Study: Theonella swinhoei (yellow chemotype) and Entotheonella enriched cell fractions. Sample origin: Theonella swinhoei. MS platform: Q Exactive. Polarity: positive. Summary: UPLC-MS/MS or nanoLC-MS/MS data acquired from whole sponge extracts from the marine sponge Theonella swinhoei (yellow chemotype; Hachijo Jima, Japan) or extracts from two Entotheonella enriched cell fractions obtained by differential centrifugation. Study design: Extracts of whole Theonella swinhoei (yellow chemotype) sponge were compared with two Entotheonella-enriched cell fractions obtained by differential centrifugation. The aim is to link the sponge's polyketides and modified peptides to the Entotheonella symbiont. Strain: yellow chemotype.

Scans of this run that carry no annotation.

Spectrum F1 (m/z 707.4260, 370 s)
peak_mz | Intensity %
99.045 | 21
101.060 | 9
103.040 | 5
105.034 | 20
113.060 | 95
114.063 | 8
117.091 | 4
125.060 | 6
129.055 | 4
131.070 | 9
133.086 | 100
134.089 | 6
139.076 | 5
145.086 | 4
149.060 | 4
153.091 | 5
167.070 | 8
169.086 | 14
173.060 | 12
175.076 | 6
177.112 | 13
179.106 | 4
185.080 | 5
187.112 | 4
225.112 | 5
239.127 | 8
241.142 | 5
705.362 | 6

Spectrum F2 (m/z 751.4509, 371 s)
peak_mz | Intensity %
105.034 | 4
109.065 | 2
113.060 | 26
117.091 | 5
124.081 | 4
127.076 | 4
131.070 | 9
133.086 | 100
134.089 | 6
145.086 | 8
167.070 | 3
169.086 | 3
173.060 | 5
175.096 | 3
177.112 | 13
732.347 | 8
733.350 | 4

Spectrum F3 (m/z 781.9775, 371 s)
peak_mz | Intensity %
113.060 | 40
117.091 | 5
127.076 | 2
131.070 | 9
133.086 | 100
134.089 | 7
145.086 | 7
153.091 | 3
167.070 | 3
173.060 | 11
175.075 | 10
175.096 | 3
177.112 | 17
179.107 | 3
197.117 | 2
217.086 | 3
219.102 | 5
239.127 | 7
241.106 | 2
241.143 | 4
249.184 | 2
259.169 | 2
277.180 | 3
279.158 | 4
367.212 | 10
368.215 | 2
369.190 | 10
419.316 | 2

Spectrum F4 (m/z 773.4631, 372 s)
peak_mz | Intensity %
109.065 | 2
113.060 | 29
115.076 | 2
117.091 | 5
124.081 | 3
127.075 | 3
131.070 | 8
133.086 | 100
134.089 | 6
145.086 | 9
167.070 | 6
173.060 | 4
175.097 | 3
177.112 | 16
225.112 | 4
239.127 | 2
241.106 | 3
241.143 | 2
253.105 | 3
474.379 | 3
492.392 | 3
536.413 | 4
580.441 | 5
624.469 | 4
668.491 | 3
712.515 | 2
756.544 | 7
757.546 | 2

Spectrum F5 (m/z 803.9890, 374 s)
peak_mz | Intensity %
113.060 | 68
117.092 | 4
122.081 | 4
123.081 | 4
125.096 | 4
131.070 | 8
133.086 | 100
134.090 | 7
145.086 | 7
151.076 | 5
151.112 | 6
153.091 | 7
167.070 | 5
171.102 | 5
173.060 | 6
175.075 | 5
177.091 | 4
177.112 | 16
179.106 | 7
197.080 | 9
197.116 | 12
199.096 | 16
225.111 | 4
239.127 | 14
241.107 | 38
241.143 | 18
242.110 | 6
243.123 | 60

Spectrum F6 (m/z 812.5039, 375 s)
peak_mz | Intensity %
113.060 | 57
114.064 | 3
117.092 | 3
122.082 | 3
131.071 | 6
133.086 | 100
134.090 | 6
145.086 | 8
153.092 | 3
167.056 | 3
167.070 | 2
173.060 | 14
175.075 | 3
177.113 | 16
179.106 | 3
203.107 | 3
223.096 | 5
225.111 | 2
227.091 | 2
239.092 | 5
239.127 | 3
241.143 | 3
251.091 | 9
285.010 | 10
299.061 | 16
355.071 | 6
355.176 | 3
359.028 | 3

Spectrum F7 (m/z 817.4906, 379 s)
peak_mz | Intensity %
113.060 | 67
122.082 | 8
131.071 | 10
133.086 | 100
134.090 | 9
145.086 | 6
167.056 | 9
167.070 | 16
173.060 | 10
177.112 | 20
211.148 | 7
225.043 | 6
225.112 | 9
239.095 | 10
253.107 | 9
285.010 | 11
286.010 | 7
299.061 | 16
300.061 | 7
301.060 | 7
518.401 | 6
536.417 | 7
580.441 | 15
624.468 | 12
668.493 | 7
712.518 | 8
800.570 | 12
801.575 | 10

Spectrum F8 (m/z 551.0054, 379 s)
peak_mz | Intensity %
115.039 | 2
117.091 | 3
124.081 | 5
131.070 | 5
133.086 | 79
134.089 | 6
145.086 | 8
146.094 | 2
163.075 | 3
167.070 | 2
175.097 | 3
177.112 | 17
181.087 | 3
181.122 | 3
221.138 | 2
225.112 | 18
226.115 | 2
227.128 | 2
239.148 | 2
549.288 | 100

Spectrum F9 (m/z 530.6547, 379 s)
peak_mz | Intensity %
113.060 | 100
114.063 | 25
115.076 | 3
117.091 | 3
124.081 | 7
131.071 | 6
133.086 | 81
134.089 | 6
145.086 | 8
153.091 | 3
167.071 | 5
175.096 | 3
177.112 | 16
185.081 | 3
197.117 | 7
229.107 | 3
241.143 | 6

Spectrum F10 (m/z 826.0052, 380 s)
peak_mz | Intensity %
117.091 | 2
122.082 | 7
127.076 | 2
131.070 | 8
133.086 | 100
134.089 | 5
141.089 | 3
145.086 | 6
151.112 | 2
173.060 | 11
175.075 | 7
175.096 | 2
177.112 | 17
179.107 | 3
197.117 | 5
199.096 | 3
219.101 | 4
239.127 | 7
241.144 | 5
277.180 | 3
367.210 | 7
369.190 | 7
439.197 | 2

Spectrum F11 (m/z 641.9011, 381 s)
peak_mz | Intensity %
89.060 | 100
90.064 | 4
101.060 | 4
102.068 | 5
103.039 | 4
103.076 | 26
105.034 | 8
113.060 | 48
114.063 | 4
117.091 | 4
131.070 | 5
133.086 | 65
134.089 | 4
135.081 | 4
147.102 | 5
167.070 | 11
173.060 | 4
175.076 | 3
177.112 | 12
185.081 | 4
197.117 | 4
211.096 | 4
225.112 | 9
227.127 | 4
239.128 | 4
241.143 | 5
283.118 | 22
624.471 | 3

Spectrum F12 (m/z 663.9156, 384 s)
peak_mz | Intensity %
99.045 | 7
101.060 | 4
102.068 | 6
103.039 | 7
103.076 | 28
105.034 | 21
113.060 | 100
114.063 | 9
115.039 | 5
117.091 | 6
131.070 | 8
133.086 | 94
134.089 | 7
147.102 | 6
153.091 | 6
167.070 | 8
173.060 | 15
175.075 | 7
177.112 | 16
179.107 | 5
197.117 | 7
239.127 | 8
241.143 | 9
277.180 | 6
295.117 | 10
323.187 | 4
367.212 | 17
661.343 | 4

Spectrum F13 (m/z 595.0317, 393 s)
peak_mz | Intensity %
131.071 | 3
133.086 | 44
134.089 | 3
145.086 | 3
163.075 | 4
167.055 | 5
177.112 | 10
179.106 | 3
181.122 | 5
207.102 | 3
225.112 | 23
226.115 | 3
227.128 | 3
239.095 | 10
268.978 | 4
285.009 | 28
286.010 | 9
287.007 | 7
299.062 | 14
300.062 | 5
301.059 | 3
303.020 | 4
344.977 | 3
355.070 | 13
356.070 | 6
357.068 | 5
418.995 | 4
593.315 | 100

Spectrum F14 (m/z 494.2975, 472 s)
peak_mz | Intensity %
89.060 | 22
109.101 | 3
113.060 | 17
121.101 | 8
123.117 | 3
133.086 | 10
149.096 | 11
151.112 | 9
167.107 | 6
169.122 | 4
177.091 | 19
178.094 | 3
179.107 | 17
193.122 | 4
195.101 | 43
196.105 | 6
197.117 | 39
239.127 | 100
240.131 | 14
241.143 | 39

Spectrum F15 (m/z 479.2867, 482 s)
peak_mz | Intensity %
73.029 | 4
87.045 | 4
89.060 | 34
92.044 | 3
109.102 | 4
113.060 | 100
114.063 | 6
121.101 | 8
123.117 | 14
133.086 | 12
149.096 | 12
151.112 | 46
152.115 | 5
167.107 | 4
169.122 | 15
177.091 | 15
179.107 | 63
180.110 | 8
181.086 | 4
193.122 | 4
195.101 | 14
197.117 | 79
198.121 | 10
225.112 | 3
239.128 | 42
240.131 | 10
241.143 | 86
242.146 | 14

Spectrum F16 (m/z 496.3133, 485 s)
peak_mz | Intensity %
87.045 | 2
89.060 | 28
106.052 | 4
109.102 | 3
113.060 | 53
114.063 | 4
121.101 | 2
123.117 | 6
133.086 | 13
149.096 | 3
151.112 | 24
152.115 | 3
169.122 | 12
177.091 | 8
179.107 | 47
180.110 | 6
195.102 | 12
197.117 | 96
198.120 | 11
239.128 | 27
240.131 | 6
241.143 | 100
242.146 | 15

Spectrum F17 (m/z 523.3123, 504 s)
peak_mz | Intensity %
73.029 | 2
87.045 | 4
89.060 | 39
109.065 | 3
109.102 | 5
113.060 | 100
114.063 | 6
121.101 | 9
123.117 | 13
133.086 | 12
149.096 | 12
151.112 | 44
152.115 | 4
167.106 | 4
169.122 | 13
177.091 | 18
178.095 | 3
179.107 | 59
180.110 | 8
193.122 | 5
195.102 | 17
196.105 | 3
197.117 | 62
198.121 | 8
239.128 | 53
240.131 | 11
241.143 | 84
242.147 | 15

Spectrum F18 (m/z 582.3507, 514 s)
peak_mz | Intensity %
87.045 | 4
89.060 | 36
109.102 | 3
113.060 | 22
121.102 | 7
123.117 | 3
133.086 | 16
149.096 | 15
151.112 | 10
167.107 | 5
169.122 | 4
177.091 | 22
178.094 | 3
179.107 | 18
193.122 | 4
195.102 | 39
196.105 | 5
197.117 | 32
239.128 | 100
240.131 | 16
241.143 | 38

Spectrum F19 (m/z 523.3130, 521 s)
peak_mz | Intensity %
69.034 | 2
87.045 | 4
89.060 | 22
106.052 | 2
109.065 | 2
109.102 | 5
113.060 | 96
114.063 | 6
123.117 | 16
133.086 | 10
133.101 | 2
151.112 | 52
152.115 | 6
169.122 | 18
179.107 | 75
180.110 | 11
197.117 | 95
198.120 | 13
241.143 | 100
242.147 | 15

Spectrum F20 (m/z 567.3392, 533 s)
peak_mz | Intensity %
87.045 | 3
89.060 | 27
109.065 | 2
109.102 | 4
113.060 | 100
114.063 | 6
123.117 | 15
133.086 | 10
151.112 | 48
152.115 | 5
169.122 | 15
179.107 | 72
180.110 | 9
197.117 | 79
198.121 | 11
239.128 | 3
241.143 | 100
242.147 | 15

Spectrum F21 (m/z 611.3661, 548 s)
peak_mz | Intensity %
73.048 | 2
87.045 | 3
89.060 | 27
109.065 | 2
109.102 | 4
113.060 | 97
114.063 | 5
123.117 | 13
133.086 | 9
151.112 | 45
152.115 | 4
169.122 | 12
179.107 | 64
180.110 | 8
197.117 | 69
198.120 | 11
241.143 | 100
242.147 | 16
285.010 | 2

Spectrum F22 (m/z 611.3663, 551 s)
peak_mz | Intensity %
87.045 | 2
89.060 | 19
109.102 | 3
113.060 | 67
114.063 | 6
123.117 | 10
133.086 | 10
151.112 | 29
152.115 | 5
169.122 | 10
179.107 | 49
180.110 | 7
197.117 | 67
198.121 | 10
241.143 | 100
242.146 | 20
243.148 | 3

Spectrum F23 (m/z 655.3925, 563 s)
peak_mz | Intensity %
73.029 | 2
87.045 | 5
89.060 | 33
109.102 | 4
113.060 | 100
114.063 | 7
123.117 | 15
133.086 | 12
151.112 | 43
152.115 | 5
169.122 | 15
179.107 | 52
180.110 | 6
197.117 | 61
198.120 | 8
239.128 | 3
241.143 | 96
242.147 | 15

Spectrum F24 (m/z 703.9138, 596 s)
peak_mz | Intensity %
99.045 | 3
103.039 | 5
105.034 | 21
107.086 | 3
109.065 | 3
113.060 | 100
114.063 | 7
131.071 | 4
133.086 | 52
134.090 | 4
149.060 | 4
153.091 | 4
167.070 | 9
169.101 | 4
171.083 | 3
173.060 | 11
175.076 | 7
177.112 | 8
179.106 | 4
197.096 | 4
197.117 | 4
201.091 | 4
225.112 | 6
239.128 | 4
241.142 | 5
271.133 | 4
701.373 | 8
702.375 | 6

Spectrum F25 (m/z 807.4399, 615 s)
peak_mz | Intensity %
113.060 | 100
114.063 | 8
121.102 | 4
131.070 | 6
133.086 | 57
149.060 | 4
153.091 | 7
169.101 | 4
173.060 | 15
175.076 | 9
177.113 | 11
179.107 | 7
197.117 | 7
219.101 | 6
219.138 | 6
225.112 | 7
239.126 | 11
241.106 | 5
241.144 | 12
245.153 | 5
261.148 | 4
263.164 | 9
277.180 | 5
293.139 | 4
351.180 | 5
353.195 | 18
367.209 | 4
379.176 | 8

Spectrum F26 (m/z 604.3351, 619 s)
peak_mz | Intensity %
73.029 | 3
87.044 | 4
89.060 | 29
105.034 | 9
113.060 | 8
133.086 | 10
145.065 | 3
173.060 | 100
174.063 | 11
175.076 | 8
189.091 | 8
217.086 | 27
218.089 | 3
219.101 | 4
367.211 | 3

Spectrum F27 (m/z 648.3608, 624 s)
peak_mz | Intensity %
87.045 | 3
89.060 | 17
105.034 | 7
113.060 | 4
133.086 | 6
145.065 | 4
161.060 | 2
173.060 | 100
174.063 | 12
175.076 | 4
189.091 | 3
217.086 | 16
218.089 | 3
367.212 | 3

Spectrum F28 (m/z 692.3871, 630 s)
peak_mz | Intensity %
87.045 | 3
89.060 | 21
105.034 | 9
113.060 | 6
133.086 | 7
145.065 | 4
173.060 | 100
174.063 | 13
175.076 | 5
189.091 | 6
217.086 | 20
218.089 | 4
219.102 | 2
277.180 | 2
367.211 | 4

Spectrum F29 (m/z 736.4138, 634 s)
peak_mz | Intensity %
73.029 | 3
87.045 | 4
89.060 | 23
105.034 | 9
113.060 | 10
133.086 | 8
145.065 | 5
173.060 | 100
174.063 | 12
175.076 | 3
189.091 | 3
217.086 | 16
218.089 | 2
277.179 | 3
367.211 | 5

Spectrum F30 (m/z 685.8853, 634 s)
peak_mz | Intensity %
105.034 | 18
113.060 | 100
114.063 | 8
133.086 | 63
153.091 | 5
167.056 | 9
167.070 | 8
169.086 | 6
169.101 | 5
173.060 | 8
177.112 | 9
183.083 | 8
203.107 | 6
209.133 | 10
211.148 | 7
225.043 | 7
237.129 | 4
239.095 | 7
239.128 | 5
241.143 | 5
255.138 | 19
285.009 | 5
299.061 | 5
327.160 | 5
359.028 | 23
360.028 | 9
361.026 | 7
367.212 | 6
